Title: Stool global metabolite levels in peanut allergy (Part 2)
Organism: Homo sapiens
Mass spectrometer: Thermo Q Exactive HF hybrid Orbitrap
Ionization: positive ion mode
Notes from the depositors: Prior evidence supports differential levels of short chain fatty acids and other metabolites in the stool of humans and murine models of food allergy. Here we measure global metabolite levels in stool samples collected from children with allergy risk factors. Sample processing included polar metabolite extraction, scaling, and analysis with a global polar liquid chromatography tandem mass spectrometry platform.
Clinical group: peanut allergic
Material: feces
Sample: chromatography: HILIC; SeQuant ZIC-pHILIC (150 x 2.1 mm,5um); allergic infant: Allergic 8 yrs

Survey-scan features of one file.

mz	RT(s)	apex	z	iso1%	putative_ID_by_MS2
189.124	571	2.9e6	1	8
204.123	571	1.8e6	1	13	C9H18NO4+
230.139	571	1.5e6	-	-
170.093	573	4.0e6	-	-
343.197	573	3.7e6	1	13
158.093	573	3.5e6	1	3	C6H12N3O2+
227.128	573	1.8e6	1	16
182.081	574	1.1e8	1	7
180.102	574	5.0e6	1	5
136.076	574	3.5e6	1	6
262.166	574	2.9e6	1	11	C12H24NO5+
116.094	574	2.6e6	-	-
245.139	574	2.4e6	1	11	C12H21O5+
227.127	574	1.7e6	1	17
123.044	574	1.0e6	-	-
270.152	574	1.0e6	-	-
269.150	576	2.3e7	1	4
218.139	576	2.9e6	1	9	C10H20NO4+
165.055	578	4.2e6	1	5
225.087	578	4.2e6	1	6
272.113	578	2.1e6	1	14	C12H18NO6+
192.109	578	2.1e6	-	-
178.108	578	1.8e6	-	-
104.071	579	1.4e7	1	2
256.082	579	1.2e6	1	10
164.092	581	4.8e6	1	4
235.181	581	3.2e6	-	-
230.114	581	2.1e6	1	6
143.082	581	1.7e6	-	-
210.113	583	3.8e7	1	6	C11H16NO3+
155.045	583	2.0e6	-	-
204.087	586	7.4e6	1	3
222.097	586	3.7e6	1	4	C8H16NO6+
257.113	586	3.4e6	1	8	C11H17N2O5+
245.114	586	2.0e6	1	9	C10H17N2O5+
329.180	586	1.4e6	1	21
212.095	587	7.5e6	1	2	C7H18NO4S+
234.134	587	3.6e6	1	5
173.092	587	1.9e6	-	-
146.082	587	1.9e6	-	-
263.105	587	1.4e6	1	21
218.114	589	3.0e6	-	-	C8H16N3O4+
163.071	589	1.1e6	-	-
168.593	591	4.0e6	2	14
188.128	591	3.1e6	1	8
263.107	591	1.7e6	1	18
222.098	592	1.9e6	-	-	C8H16NO6+
162.112	594	6.7e6	1	6
148.043	594	1.4e6	-	-
176.170	594	1.3e6	-	-
158.118	594	1.1e6	-	-
176.128	595	2.9e8	1	8
160.171	595	4.0e6	1	10
146.086	595	2.3e6	1	5
160.098	597	5.0e6	1	10
233.112	597	2.7e6	1	14
146.150	597	1.9e6	1	6
176.086	597	1.3e6	-	-
176.171	597	1.1e6	-	-
160.133	598	1.2e9	1	9	C8H18NO2+
146.118	598	5.2e8	1	8
161.131	598	1.9e6	1	8
159.653	598	1.0e6	3	23
160.097	600	4.9e6	1	9
233.114	600	3.4e6	1	11
146.086	600	2.4e6	1	5
160.168	600	2.4e6	1	17
159.114	600	1.1e6	-	-
158.118	600	9.5e5	-	-
162.076	602	8.5e6	1	6
213.135	602	1.9e6	1	7
257.150	602	1.1e6	-	-
166.053	603	3.2e7	1	3
190.108	603	1.7e7	1	3
175.108	603	1.3e7	-	-
300.145	603	2.5e6	1	18
174.076	603	2.5e6	-	-
300.143	603	2.2e6	1	19
144.102	603	1.6e6	-	-
257.148	603	1.2e6	-	-
160.098	605	2.1e6	-	-
245.150	608	5.6e6	1	6
247.111	608	1.2e6	-	-
246.109	610	4.7e7	1	3
229.119	610	5.1e6	1	3	C10H17N2O4+
262.129	611	2.6e7	1	4	C11H20NO6+
140.034	611	6.5e6	1	3
246.133	611	1.9e6	1	12
192.087	611	1.8e6	-	-
244.119	611	1.1e6	1	10
104.071	613	5.2e7	1	3
272.125	613	2.7e6	1	7
192.123	613	1.9e6	1	6
204.087	616	2.4e7	1	3
206.103	616	1.6e6	-	-
130.050	616	1.3e6	-	-
203.139	618	1.8e7	1	3
260.124	618	1.3e7	1	3
322.150	618	1.2e7	1	5	C13H24NO8+
220.118	618	2.2e6	1	6
150.076	618	1.0e6	-	-	C5H12NO4+
212.095	619	9.6e6	-	-	C7H18NO4S+
168.077	619	3.5e6	1	4
215.103	619	1.2e6	-	-
276.119	621	1.8e7	1	3	C10H18N3O6+
118.087	622	2.1e7	1	2
156.587	622	4.5e6	-	-
204.123	625	6.0e6	1	4
243.146	625	3.6e6	1	4
185.104	625	1.4e6	-	-
247.129	626	8.9e6	1	3
189.124	626	5.6e6	1	3
257.114	626	2.3e6	1	7
201.087	626	2.2e6	1	3
176.092	628	6.2e7	1	7
218.139	628	2.7e7	1	6
162.076	628	7.8e6	1	2
190.108	628	6.1e6	1	4
310.114	628	1.3e6	1	7	C11H20NO9+
134.081	633	9.7e6	1	2
177.598	634	1.0e7	2	11
148.097	637	7.3e6	1	3
114.092	637	1.5e6	-	-
241.130	637	1.0e6	1	10
132.102	639	4.9e7	1	5
389.203	639	2.1e7	1	6
298.188	639	1.9e6	1	6
205.119	639	1.3e6	1	5	C8H17N2O4+
390.205	639	1.1e6	1	16
195.077	642	5.7e6	1	5	C9H11N2O3+
173.093	642	1.6e6	1	5
129.066	642	1.0e6	-	-
240.087	643	3.4e7	1	8
209.129	643	8.8e6	1	4
206.139	643	3.4e6	1	5	C9H20NO4+
146.082	643	1.1e6	-	-
174.088	643	1.0e6	-	-
280.138	643	9.8e5	1	12	C11H22NO7+
260.124	645	1.0e7	-	-	C10H18N3O5+
290.135	645	2.5e6	-	-	C11H20N3O6+
246.109	645	1.1e6	-	-
250.129	649	2.2e6	1	6	C10H20NO6+
273.108	650	3.2e6	1	5	C11H17N2O6+
246.181	652	2.3e6	1	7	C11H24N3O3+
204.087	653	4.5e6	1	3
120.066	655	1.5e8	1	5
102.055	655	1.2e7	1	2
125.076	655	6.0e6	-	-
74.061	655	3.2e6	-	-
223.108	658	3.8e7	1	6
156.077	658	3.0e7	1	3
162.113	659	1.2e8	1	8
165.088	659	1.7e7	-	-
132.066	659	1.6e7	1	2
190.119	661	4.5e6	1	2
226.071	661	2.3e6	-	-	C10H12NO5+
191.078	662	8.1e6	1	2
232.118	662	2.1e6	1	6	C10H18NO5+
131.045	662	1.5e6	-	-
174.051	662	1.3e6	-	-
213.060	662	1.2e6	-	-
299.160	665	4.7e6	1	7	C14H23N2O5+
206.139	665	1.8e6	1	7
390.205	665	1.0e6	1	16
389.203	666	1.9e7	1	5
90.040	667	1.4e6	1	5
90.071	667	1.1e6	-	-
90.041	669	1.3e6	1	5
90.056	672	2.4e8	1	4
94.063	672	2.5e6	-	-
90.071	674	1.5e6	1	5
217.130	677	1.1e7	1	2
129.066	677	1.1e6	-	-
90.071	678	1.1e6	-	-
279.119	681	1.9e6	-	-
234.134	681	1.0e6	1	11
164.092	681	1.0e6	-	-
190.071	686	6.3e7	1	6
172.061	686	3.2e6	1	3	C7H10NO4+
299.160	686	3.1e6	1	12
212.054	686	2.2e6	-	-
126.022	686	1.1e6	-	-
116.071	687	5.2e6	-	-
302.135	687	2.7e6	1	7	C12H20N3O6+
206.103	688	3.0e6	1	5
147.077	690	6.2e7	1	5
226.071	690	7.9e6	1	3
189.124	691	6.4e7	1	7
146.093	691	8.1e6	1	1
134.081	696	4.0e6	-	-
132.102	696	2.4e6	-	-
184.108	696	2.2e6	1	6	C8H14N3O2+
225.124	696	2.0e6	1	9
192.123	698	1.0e7	1	4	C8H18NO4+
190.119	698	1.9e6	1	7
175.071	700	1.3e8	1	6
148.092	700	9.5e5	-	-
132.077	701	3.6e6	1	4
148.028	701	2.2e6	-	-
161.092	701	1.6e6	1	3
290.134	704	6.3e7	1	5
175.108	704	2.1e7	1	3
276.119	704	2.6e6	1	8	C10H18N3O6+
148.060	705	5.6e8	1	6
130.050	705	4.4e7	1	2
84.045	705	1.8e7	1	2
102.055	705	1.3e7	-	-
154.074	705	1.7e6	-	-
149.058	705	1.3e6	1	16
203.114	707	4.2e6	1	6	C7H15N4O3+
148.093	707	2.3e6	1	7
176.103	707	1.9e6	1	8
322.151	709	1.0e6	1	15	C13H24NO8+
118.110	712	1.0e6	-	-
176.056	712	1.0e6	-	-
118.064	713	1.6e6	1	5
322.148	713	1.1e6	1	15	C13H24NO8+
87.045	713	1.0e6	-	-
104.071	714	1.7e7	1	2
212.055	714	1.1e6	-	-
86.061	714	9.9e5	-	-
118.087	715	3.5e8	1	6
101.060	715	3.4e7	-	-
100.076	717	2.3e7	1	3
118.110	717	1.8e6	1	6
118.064	717	1.3e6	1	6
118.064	718	1.1e6	-	-
212.056	718	9.9e5	1	11
102.064	720	1.1e6	1	9
118.109	720	9.5e5	1	12
134.045	721	1.9e7	1	2
118.063	721	1.5e6	-	-
76.040	725	2.3e7	1	1
166.071	725	1.4e6	-	-
236.148	725	9.9e5	1	9
230.187	726	1.2e6	1	6
106.050	729	1.5e7	1	1
110.057	729	9.5e5	-	-
230.187	731	1.1e6	-	-
134.081	733	3.4e6	1	2
219.098	733	1.3e6	1	5
164.092	734	1.2e6	-	-	C6H14NO4+
176.103	739	1.5e8	1	7
159.077	739	2.6e7	1	5
113.071	739	2.0e6	1	3
177.100	739	1.1e6	1	6
198.085	740	1.1e7	-	-
197.056	741	1.5e6	-	-
222.134	751	3.2e6	1	3
168.029	759	5.9e7	1	8	2,6-Pyridinedicarboxylic acid, C7H5NO4 [M+H]+
148.072	759	3.9e6	1	2
218.150	759	2.4e6	1	4	C9H20N3O3+
185.056	759	2.4e6	-	-
190.011	759	1.6e6	1	3
187.144	759	1.3e6	-	-
134.081	760	1.5e7	1	3
244.166	760	2.7e6	1	4
234.043	766	3.1e6	1	2
266.160	766	1.0e6	1	6
191.139	767	2.6e6	1	3
408.165	777	4.6e6	1	7
106.087	778	1.4e6	-	-
146.154	782	5.8e6	1	5
389.192	786	3.6e6	1	5
204.135	789	1.4e6	1	3
278.125	792	1.1e6	1	5
232.141	793	2.8e6	1	3
136.076	795	1.5e6	1	4	C8H10NO+
144.102	805	4.8e6	-	-
161.129	805	3.7e6	1	4	C7H17N2O2+
205.082	809	1.0e6	1	3
247.140	810	5.0e6	1	3
219.134	810	2.9e6	1	3
405.187	823	1.3e7	1	8
227.066	826	3.3e6	1	4
159.149	829	4.3e7	1	9
246.181	830	5.1e6	1	4
177.051	834	5.2e6	1	3
134.045	834	1.2e6	1	3
199.033	834	1.2e6	1	3
132.138	847	3.0e6	1	3
234.077	848	9.5e5	-	-
89.108	849	1.2e6	-	-
171.113	861	1.3e6	1	5	C8H15N2O2+
236.184	865	9.6e5	1	3
195.113	874	2.4e6	1	6	C10H15N2O2+
212.139	875	4.0e7	1	11
226.155	875	3.4e7	1	12
205.155	890	9.7e5	-	-	C9H21N2O3+
145.134	900	6.0e7	1	8
212.095	900	1.1e7	-	-
128.107	901	1.3e6	-	-
148.133	905	1.9e6	-	-
76.076	915	1.8e6	-	-
234.077	927	1.4e6	-	-
92.071	930	9.9e5	-	-
89.108	933	1.2e6	-	-
104.107	941	1.9e7	1	5
131.118	942	2.4e7	1	6
114.092	942	3.8e6	1	3
144.618	946	1.8e6	-	-
74.097	947	5.6e6	1	3
136.097	954	1.0e6	-	-	C5H14NO3+
90.092	955	1.6e6	-	-
175.144	970	3.1e6	1	4
166.108	972	1.5e6	-	-
265.112	981	9.5e6	1	8	C12H17N4OS+
122.072	981	1.1e6	1	3
203.150	989	3.9e6	1	3
122.081	992	1.2e6	-	-
121.065	1004	1.2e6	-	-	C8H9O+
138.092	1010	1.6e6	1	4
147.113	1010	1.3e6	-	-
151.659	1016	1.1e6	2	17
215.655	1018	3.1e6	1	2
151.592	1018	1.1e6	2	18
302.243	1021	1.1e6	1	12	C15H32N3O3+
151.626	1022	2.7e8	2	18
213.123	1026	1.1e6	1	7
144.618	1029	1.5e6	-	-
189.160	1038	5.6e6	1	4	Nepsilon,nepsilon,nepsilon-trimethyllysine, C9H20N2O2 [M+H]+
204.134	1048	3.3e6	1	3
118.087	1048	9.9e5	-	-
155.079	1052	1.1e6	1	3
133.097	1053	2.5e7	-	-
116.071	1056	7.5e6	1	2
115.087	1056	1.9e6	1	2
134.101	1057	1.2e6	-	-
185.140	1058	6.3e6	1	5
246.181	1083	5.4e6	1	5
161.129	1094	2.6e6	1	3
236.184	1100	9.8e5	-	-
303.155	1116	3.3e6	1	5	C13H23N2O6+
178.108	1119	2.6e6	1	3
128.954	1119	2.3e6	-	-
112.087	1126	3.8e6	1	3
72.082	1135	4.7e6	-	-
86.097	1139	3.2e6	-	-
255.098	1140	2.2e6	-	-	Nicotinamide riboside, C11H15N2O5 [M]+
130.086	1155	2.3e7	1	5
169.095	1155	7.2e6	-	-
147.113	1157	1.5e8	1	7
191.103	1160	3.9e6	1	3	C7H15N2O4+
155.127	1160	2.5e6	-	-
212.095	1162	1.2e7	-	-
84.081	1163	7.1e6	1	4
132.113	1163	3.4e6	-	-
191.077	1165	1.2e6	-	-
146.118	1175	3.7e7	-	-
102.092	1175	1.1e6	-	-
128.071	1176	9.6e5	-	-
147.120	1182	2.0e6	-	-
162.113	1193	7.8e6	1	5	C7H16NO3+
189.135	1198	1.7e6	1	3
100.113	1210	4.1e6	-	-
175.119	1219	3.8e7	1	7
185.127	1224	1.4e7	-	-
141.102	1351	1.1e6	-	-
157.097	1364	2.4e6	1	3
199.119	1415	2.3e6	1	3
188.176	1416	3.0e6	1	5
139.018	1475	2.7e6	-	-
103.123	1550	2.0e6	-	-
168.946	1576	1.7e6	1	1
128.954	1578	6.9e6	-	-
86.097	1594	1.5e6	-	-
135.102	1609	1.3e6	1	2
144.928	1632	1.3e6	-	-
84.912	1635	1.1e6	-	-
78.956	1647	1.7e6	-	-
160.901	1653	6.5e6	-	-
338.832	1657	3.9e6	1	1
79.990	1657	3.3e6	-	-
176.875	1658	4.5e7	1	1
96.928	1658	7.1e6	-	-
232.842	1658	2.4e6	-	-
94.930	1659	4.3e7	-	-
138.919	1659	4.7e6	1	1
276.832	1660	3.1e6	-	-
250.051	1669	2.4e6	1	3
144.928	1702	1.2e6	-	-
97.992	1738	9.6e5	-	-
